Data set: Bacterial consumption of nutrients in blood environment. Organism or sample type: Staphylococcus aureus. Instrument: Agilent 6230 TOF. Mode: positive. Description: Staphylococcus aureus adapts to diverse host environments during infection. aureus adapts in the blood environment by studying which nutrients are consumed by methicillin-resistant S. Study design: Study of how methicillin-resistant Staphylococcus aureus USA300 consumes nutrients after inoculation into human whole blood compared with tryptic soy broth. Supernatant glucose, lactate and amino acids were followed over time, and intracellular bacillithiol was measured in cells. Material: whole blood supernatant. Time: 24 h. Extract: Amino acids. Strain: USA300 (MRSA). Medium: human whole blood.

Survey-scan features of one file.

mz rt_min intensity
75.078 13.27 6.9e4
133.133 13.31 4.0e5
245.237 13.36 7.0e4
203.226 13.44 1.3e5
198.212 13.84 4.0e4
269.110 14.49 4.8e4
197.115 16.39 1.1e5
269.110 17.00 5.9e4
179.076 18.15 1.2e5
179.076 18.52 1.2e5
269.114 19.22 6.0e4
179.076 19.24 1.2e5
269.108 20.14 6.8e4
269.114 20.77 5.6e4
269.115 21.52 4.6e4
269.115 22.03 4.9e4
179.078 22.17 1.1e5
197.079 23.28 8.8e4
197.115 23.43 1.3e5
197.109 23.87 1.3e5
